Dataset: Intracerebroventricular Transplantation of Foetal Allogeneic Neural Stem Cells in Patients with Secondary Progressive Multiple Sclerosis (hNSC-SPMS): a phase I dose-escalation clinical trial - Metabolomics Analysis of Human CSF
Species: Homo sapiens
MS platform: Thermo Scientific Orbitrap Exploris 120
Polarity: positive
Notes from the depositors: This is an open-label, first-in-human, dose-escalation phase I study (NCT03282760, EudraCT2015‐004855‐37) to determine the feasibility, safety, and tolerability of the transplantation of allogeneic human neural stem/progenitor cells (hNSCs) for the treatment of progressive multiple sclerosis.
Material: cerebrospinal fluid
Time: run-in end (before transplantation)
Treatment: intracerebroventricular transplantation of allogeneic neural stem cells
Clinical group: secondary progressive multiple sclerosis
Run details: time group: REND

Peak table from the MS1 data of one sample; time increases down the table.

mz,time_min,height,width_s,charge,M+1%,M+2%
301.059,3.72,6.5e4,4,-,-,-
517.160,3.72,6.0e4,2,-,-,-
356.070,3.72,1.9e5,4,-,-,-
281.051,3.72,1.8e5,2,-,-,-
102.128,3.72,1.7e5,2,-,-,-
594.159,3.72,1.7e5,2,-,-,-
300.061,3.72,9.3e4,3,-,-,-
752.144,3.72,8.2e4,2,-,-,-
447.100,3.72,6.5e4,4,-,-,-
299.062,3.73,4.7e5,3,-,-,-
601.429,3.73,3.5e5,2,1,37,-
918.165,3.73,3.2e5,5,1,80,-
808.169,3.73,1.6e5,4,-,-,-
789.180,3.73,1.6e5,4,-,-,-
853.172,3.73,1.0e5,4,-,-,-
415.037,3.73,9.0e4,4,-,-,-
431.086,3.73,6.6e4,3,-,-,-
390.112,3.73,1.4e5,3,-,-,-
391.109,3.73,1.0e5,4,-,-,-
79.029,3.74,1.2e5,6,-,-,-
538.165,3.74,6.6e4,2,-,-,-
806.262,3.74,8.1e5,6,-,-,-
557.403,3.74,7.0e5,2,1,28,-
852.173,3.74,1.6e5,4,-,-,-
587.465,3.74,7.8e4,4,-,-,-
669.156,3.74,7.3e5,2,1,57,35
80.050,3.74,7.2e5,22,-,-,-
799.119,3.74,8.7e4,1,-,-,-
780.194,3.75,5.1e5,2,-,-,-
777.137,3.75,2.8e5,1,-,-,-
732.223,3.75,1.6e5,2,1,52,47
75.100,3.75,1.1e5,3,-,-,-
746.154,3.75,7.4e4,1,-,-,-
87.092,3.75,5.2e5,1,-,-,-
110.071,3.75,5.1e5,2,-,-,-
101.071,3.75,2.8e5,3,-,-,-
111.020,3.75,1.9e5,2,-,-,-
808.224,3.75,1.6e5,1,1,58,-
101.108,3.75,9.4e4,2,-,-,-
88.076,3.75,9.3e4,5,-,-,-
745.154,3.75,9.1e4,4,-,-,-
747.155,3.75,6.2e4,2,-,-,-
513.376,3.76,7.4e5,2,1,33,-
305.157,3.76,5.8e4,3,-,-,-
127.087,3.76,1.1e5,4,-,-,-
170.096,3.76,1.0e5,6,-,-,-
100.112,3.76,7.7e4,3,-,-,-
456.839,3.76,6.8e4,1,-,-,-
69.045,3.77,3.9e5,3,-,-,-
118.086,3.77,2.4e5,7,-,-,-
252.876,3.77,7.4e4,1,-,-,-
530.839,3.77,7.2e4,1,-,-,-
321.240,3.77,7.1e4,2,-,-,-
229.141,3.77,6.4e4,3,-,-,-
406.953,3.77,5.6e4,2,-,-,-
462.852,3.77,4.4e4,1,-,-,-
270.978,3.77,1.5e5,2,-,-,-
261.131,3.77,1.4e5,4,-,-,-
353.266,3.77,1.2e5,2,-,-,-
217.105,3.77,1.1e5,2,-,-,-
656.227,3.77,1.0e5,2,-,-,-
184.889,3.77,8.4e4,1,-,-,-
388.851,3.77,8.1e4,2,-,-,-
474.940,3.77,7.3e4,2,-,-,-
703.215,3.77,7.2e4,2,-,-,-
818.255,3.77,6.5e4,2,-,-,-
854.825,3.77,6.0e4,2,-,-,-
319.224,3.77,5.9e4,3,-,-,-
618.299,3.77,5.4e4,1,-,-,-
320.864,3.77,5.2e4,1,-,-,-
162.907,3.77,5.1e4,1,-,-,-
307.188,3.77,5.1e4,1,-,-,-
524.827,3.77,5.0e4,1,-,-,-
472.902,3.78,8.1e5,2,-,-,-
469.350,3.78,6.5e5,2,1,32,-
420.885,3.78,5.5e5,1,-,-,-
744.853,3.78,4.4e5,2,1,12,-
556.860,3.78,3.9e5,1,-,-,-
676.865,3.78,3.8e5,2,-,-,-
352.898,3.78,3.3e5,2,-,-,-
218.920,3.78,2.9e5,2,-,-,-
610.185,3.78,2.8e5,3,1,43,30
791.846,3.78,2.6e5,1,-,-,-
880.826,3.78,2.6e5,2,-,-,-
541.121,3.78,2.2e5,2,1,41,-
135.003,3.78,2.1e5,2,-,-,-
422.882,3.78,1.8e5,2,-,-,-
812.839,3.78,1.7e5,2,-,-,-
105.043,3.78,1.5e5,2,-,-,-
896.796,3.78,1.4e5,1,-,-,-
626.845,3.78,8.9e4,1,-,-,-
901.812,3.78,8.4e4,1,-,-,-
855.207,3.78,8.0e4,2,-,-,-
291.193,3.78,7.8e4,2,-,-,-
365.194,3.78,7.3e4,2,-,-,-
591.268,3.78,7.1e4,2,-,-,-
922.811,3.78,5.8e4,1,-,-,-
582.208,3.78,5.6e4,2,-,-,-
860.335,3.78,5.2e4,1,-,-,-
845.111,3.78,4.8e4,1,-,-,-
467.102,3.78,4.7e4,2,-,-,-
335.219,3.78,4.7e4,2,-,-,-
216.923,3.78,8.3e5,1,-,-,-
707.170,3.78,6.8e5,2,1,57,36
488.873,3.78,4.6e5,1,-,-,-
872.832,3.78,4.1e5,2,1,22,-
692.834,3.78,3.3e5,1,-,-,-
624.848,3.78,3.1e5,1,-,-,-
760.823,3.78,2.6e5,1,-,-,-
736.858,3.78,2.6e5,2,-,-,-
825.840,3.78,1.9e5,1,-,-,-
828.810,3.78,1.7e5,1,-,-,-
948.814,3.78,1.7e5,2,-,-,-
490.869,3.78,1.7e5,1,-,-,-
354.895,3.78,1.4e5,1,-,-,-
694.831,3.78,1.2e5,1,-,-,-
566.176,3.78,1.1e5,1,-,-,-
558.857,3.78,1.1e5,1,-,-,-
961.814,3.78,1.1e5,1,-,-,-
762.821,3.78,1.1e5,1,-,-,-
817.280,3.78,1.0e5,3,1,72,-
383.204,3.78,1.0e5,2,-,-,-
723.859,3.78,1.0e5,2,-,-,-
805.347,3.78,1.0e5,1,-,-,-
284.910,3.78,9.8e4,1,-,-,-
598.848,3.78,9.6e4,2,-,-,-
615.140,3.78,9.0e4,3,1,58,-
367.246,3.78,8.6e4,2,-,-,-
293.209,3.78,8.5e4,2,-,-,-
846.833,3.78,7.5e4,1,-,-,-
493.202,3.78,5.7e4,2,-,-,-
841.154,3.78,5.6e4,2,-,-,-
767.136,3.78,5.5e4,2,-,-,-
807.635,3.78,4.6e4,1,-,-,-
804.845,3.79,3.6e5,1,-,-,-
974.814,3.79,3.2e5,1,-,-,-
336.326,3.79,2.2e5,5,-,-,-
411.094,3.79,2.1e5,3,1,32,-
927.820,3.79,1.7e5,1,-,-,-
893.827,3.79,1.6e5,1,2,56,-
839.341,3.79,1.3e5,1,-,-,-
84.045,3.79,1.1e5,1,-,-,-
907.328,3.79,1.1e5,1,-,-,-
121.065,3.79,9.8e4,2,-,-,-
771.353,3.79,8.1e4,2,-,-,-
668.870,3.79,7.2e4,1,-,-,-
778.847,3.79,7.1e4,2,-,-,-
132.003,3.79,6.1e4,2,-,-,-
962.316,3.79,5.5e4,1,-,-,-
124.087,3.79,4.1e5,3,-,-,-
521.118,3.79,3.7e5,4,1,39,26
194.118,3.79,2.0e5,1,-,-,-
242.926,3.79,1.9e5,1,-,-,-
631.193,3.79,1.8e5,5,-,-,-
413.885,3.79,1.7e5,2,-,-,-
317.903,3.79,1.5e5,1,-,-,-
810.600,3.79,1.4e5,2,1,59,-
345.898,3.79,1.4e5,2,-,-,-
289.177,3.79,1.4e5,1,-,-,-
249.915,3.79,1.3e5,2,-,-,-
277.910,3.79,1.2e5,2,-,-,-
833.651,3.79,1.1e5,1,-,-,-
563.126,3.79,1.1e5,2,-,-,-
125.071,3.79,1.0e5,3,-,-,-
693.117,3.79,9.8e4,2,-,-,-
405.239,3.79,8.0e4,1,-,-,-
785.653,3.79,7.0e4,1,-,-,-
649.125,3.79,7.2e5,1,1,45,37
230.140,3.79,6.4e5,1,-,-,-
105.954,3.79,6.1e5,1,-,-,-
559.075,3.79,5.8e5,1,1,38,-
145.979,3.79,4.1e5,1,-,-,-
130.159,3.79,3.9e5,2,-,-,-
213.142,3.79,3.1e5,1,-,-,-
165.113,3.79,2.8e5,1,-,-,-
575.106,3.79,2.7e5,1,1,48,-
945.201,3.79,2.5e5,1,1,77,70
147.977,3.79,2.1e5,1,-,-,-
611.197,3.79,1.8e5,1,1,63,-
150.128,3.79,1.4e5,1,-,-,-
360.319,3.79,1.0e5,2,-,-,-
209.946,3.80,6.1e5,1,-,-,-
156.990,3.80,6.1e5,1,-,-,-
354.932,3.80,3.4e5,2,-,-,-
314.850,3.80,3.2e5,2,-,-,-
450.825,3.80,3.0e5,1,-,-,-
522.137,3.80,9.3e4,3,-,-,-
185.983,3.80,8.0e5,2,-,-,-
101.509,3.80,5.7e5,2,-,-,-
94.546,3.80,4.8e5,1,-,-,-
145.954,3.80,4.5e5,1,-,-,-
118.029,3.80,4.5e5,2,-,-,-
407.066,3.80,4.4e5,2,-,-,-
142.991,3.80,4.4e5,1,-,-,-
123.040,3.80,4.2e5,1,-,-,-
133.530,3.80,4.0e5,2,-,-,-
94.547,3.80,3.7e5,2,-,-,-
185.997,3.80,3.6e5,2,-,-,-
119.029,3.80,3.4e5,3,-,-,-
355.876,3.80,3.0e5,3,-,-,-
